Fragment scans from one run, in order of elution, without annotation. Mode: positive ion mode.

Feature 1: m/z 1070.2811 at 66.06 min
237.012; 1.000 / 237.968; 0.317 / 311.117; 0.193 / 312.062; 0.102 / 355.023; 0.287 / 356.084; 0.125 / 429.131; 0.176 / 446.211; 0.093 / 459.214; 0.094 / 504.161; 0.111.

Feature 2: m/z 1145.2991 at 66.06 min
223.062; 0.072 / 237.077; 1.000 / 238.078; 0.209 / 239.074; 0.120 / 299.061; 0.023 / 311.095; 0.063 / 359.023; 0.027.

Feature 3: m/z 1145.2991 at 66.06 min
237.004; 1.000 / 238.017; 0.500 / 311.038; 0.445 / 341.009; 0.170 / 355.034; 0.228 / 371.046; 0.238 / 429.132; 0.463 / 431.095; 0.156 / 461.159; 0.160 / 1113.312; 0.148.

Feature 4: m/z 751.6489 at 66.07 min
364.241; 1.000 / 365.304; 0.607 / 387.341; 0.346 / 388.277; 0.427 / 390.293; 0.374 / 391.302; 0.280 / 580.581; 0.275 / 627.557; 0.898 / 733.489; 0.529 / 751.643; 0.998.

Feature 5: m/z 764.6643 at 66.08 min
464.360; 0.334 / 465.378; 0.428 / 466.384; 0.422 / 467.355; 0.424 / 492.397; 0.271 / 493.405; 0.254 / 575.471; 0.434 / 602.519; 0.272 / 603.525; 0.622 / 747.584; 1.000.

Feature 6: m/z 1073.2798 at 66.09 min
163.059; 0.036 / 221.083; 0.027 / 223.061; 0.041 / 237.077; 1.000 / 238.078; 0.329 / 239.074; 0.196 / 240.074; 0.033 / 299.059; 0.043 / 311.095; 0.033 / 355.066; 0.046.

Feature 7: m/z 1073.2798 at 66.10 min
237.023; 1.000 / 238.053; 0.406 / 239.003; 0.289 / 311.040; 0.112 / 312.066; 0.083 / 313.151; 0.131 / 355.024; 0.108 / 356.118; 0.117 / 371.225; 0.084 / 1040.259; 0.106.

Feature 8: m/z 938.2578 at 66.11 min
149.043; 0.383 / 221.083; 0.456 / 223.062; 0.620 / 225.041; 1.000 / 239.093; 0.313 / 281.048; 0.367 / 283.029; 0.316 / 285.008; 0.231 / 299.059; 0.644 / 300.060; 0.247.

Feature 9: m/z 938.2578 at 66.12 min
149.044; 0.342 / 221.083; 0.485 / 223.062; 0.654 / 225.041; 1.000 / 239.093; 0.303 / 281.049; 0.347 / 283.028; 0.378 / 285.008; 0.287 / 299.059; 0.660 / 359.026; 0.228.

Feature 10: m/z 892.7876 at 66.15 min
184.005; 0.587 / 575.473; 0.612 / 591.427; 0.317 / 592.541; 0.341 / 593.568; 0.471 / 619.511; 0.609 / 707.688; 0.428 / 751.602; 0.875 / 833.585; 1.000 / 875.697; 0.570.

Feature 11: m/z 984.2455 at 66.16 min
206.972; 0.302 / 252.958; 0.374 / 267.003; 1.000 / 281.011; 0.469 / 327.104; 0.441 / 341.013; 0.841 / 355.082; 0.265 / 400.978; 0.398 / 415.070; 0.341 / 951.911; 0.229.

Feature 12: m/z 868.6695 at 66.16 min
183.954; 1.000 / 549.459; 0.133 / 551.504; 0.177 / 612.465; 0.032 / 613.594; 0.031 / 683.727; 0.115 / 727.633; 0.505 / 809.599; 0.154 / 825.666; 0.091 / 850.727; 0.071.

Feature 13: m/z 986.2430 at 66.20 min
206.959; 0.366 / 252.964; 0.464 / 266.954; 1.000 / 268.058; 0.366 / 269.026; 0.373 / 280.975; 0.719 / 326.979; 0.406 / 340.994; 0.620 / 342.982; 0.354 / 400.994; 0.339.

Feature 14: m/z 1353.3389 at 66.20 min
281.047; 0.461 / 355.020; 1.000 / 356.088; 0.451 / 371.351; 0.645 / 430.226; 0.269 / 431.093; 0.267 / 504.082; 0.278 / 613.519; 0.274 / 1336.039; 0.330 / 1336.863; 0.411.

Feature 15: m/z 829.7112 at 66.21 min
183.979; 1.000 / 184.983; 0.065 / 530.488; 0.028 / 601.450; 0.026 / 602.701; 0.077 / 687.675; 0.038 / 688.657; 0.326 / 770.613; 0.031 / 811.799; 0.258 / 812.702; 0.183.

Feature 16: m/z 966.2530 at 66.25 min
149.044; 0.573 / 221.083; 0.450 / 225.041; 0.509 / 239.093; 0.330 / 281.049; 0.487 / 299.060; 1.000 / 341.017; 0.388 / 355.067; 0.674 / 359.026; 0.871 / 415.034; 0.401.

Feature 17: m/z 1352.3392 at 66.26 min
281.150; 0.215 / 340.961; 0.327 / 355.141; 0.758 / 371.136; 1.000 / 429.118; 0.310 / 445.112; 0.455 / 503.460; 0.298 / 519.318; 0.625 / 1275.122; 0.235 / 1334.240; 0.371.

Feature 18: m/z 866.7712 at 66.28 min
95.085; 0.021 / 124.999; 0.034 / 146.981; 0.149 / 184.072; 1.000 / 611.446; 0.023 / 661.604; 0.033 / 683.583; 0.071 / 807.572; 0.027.

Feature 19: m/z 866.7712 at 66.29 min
183.981; 0.140 / 551.560; 0.077 / 592.538; 0.092 / 593.481; 0.210 / 683.622; 0.149 / 725.582; 0.187 / 807.535; 1.000 / 808.632; 0.091 / 848.742; 0.112 / 849.749; 0.531.

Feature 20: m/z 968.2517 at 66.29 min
280.948; 0.970 / 281.948; 0.516 / 340.961; 0.394 / 355.017; 0.575 / 429.033; 1.000 / 430.104; 0.570 / 431.049; 0.739 / 503.205; 0.662 / 504.076; 0.538 / 505.060; 0.656.

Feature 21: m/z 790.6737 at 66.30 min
183.999; 0.265 / 491.416; 0.099 / 492.402; 0.257 / 493.407; 0.232 / 600.501; 0.166 / 601.482; 0.316 / 605.523; 0.064 / 755.653; 0.065 / 772.735; 0.077 / 773.639; 1.000.

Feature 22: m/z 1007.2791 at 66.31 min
405.469; 0.243 / 646.554; 1.000 / 647.536; 0.952 / 725.683; 0.782 / 828.807; 0.277 / 947.877; 0.300 / 973.923; 0.284 / 974.960; 0.535 / 988.929; 0.997 / 989.889; 0.474.

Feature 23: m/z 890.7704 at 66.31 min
575.524; 0.490 / 577.517; 0.798 / 589.549; 0.119 / 591.484; 0.498 / 593.512; 0.197 / 603.520; 0.137 / 617.520; 1.000 / 619.564; 0.213 / 831.580; 0.192 / 873.723; 0.284.

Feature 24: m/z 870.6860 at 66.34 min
184.050; 1.000 / 185.024; 0.041 / 589.456; 0.063 / 599.557; 0.047 / 613.480; 0.050 / 614.468; 0.041 / 615.523; 0.113 / 685.650; 0.136 / 729.701; 0.044 / 811.607; 0.041.

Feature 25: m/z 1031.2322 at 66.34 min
250.874; 0.218 / 252.905; 0.679 / 266.940; 1.000 / 267.974; 0.237 / 268.998; 0.229 / 312.979; 0.260 / 326.906; 0.562 / 327.997; 0.325 / 340.983; 0.306 / 400.959; 0.335.

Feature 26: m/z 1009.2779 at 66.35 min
629.617; 0.758 / 660.545; 0.478 / 724.127; 0.458 / 726.542; 0.593 / 905.524; 0.826 / 951.002; 1.000 / 976.816; 0.785 / 977.792; 0.677 / 979.606; 0.426 / 991.895; 0.623.

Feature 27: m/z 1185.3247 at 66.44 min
458.446; 0.448 / 498.544; 0.348 / 551.323; 0.391 / 580.557; 0.367 / 819.747; 0.351 / 849.654; 0.639 / 905.816; 0.434 / 1082.993; 0.496 / 1125.710; 1.000 / 1150.324; 0.412.

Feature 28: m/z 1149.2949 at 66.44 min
223.062; 0.047 / 224.062; 0.041 / 225.057; 0.046 / 237.077; 1.000 / 238.078; 0.411 / 239.074; 0.370 / 240.075; 0.089 / 241.071; 0.030 / 311.097; 0.028 / 313.093; 0.028.

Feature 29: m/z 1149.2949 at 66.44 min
237.134; 1.000 / 238.090; 0.951 / 239.016; 0.641 / 311.118; 0.508 / 312.078; 0.381 / 313.115; 0.356 / 356.022; 0.335 / 357.112; 0.327 / 683.056; 0.289 / 1090.904; 0.479.

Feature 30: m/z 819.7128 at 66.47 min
184.012; 1.000 / 185.016; 0.273 / 186.087; 0.088 / 634.633; 0.024 / 801.730; 0.141.

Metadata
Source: Mus musculus
Method: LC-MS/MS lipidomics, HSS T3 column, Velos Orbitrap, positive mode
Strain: C57BL/6J
Material: lung
Data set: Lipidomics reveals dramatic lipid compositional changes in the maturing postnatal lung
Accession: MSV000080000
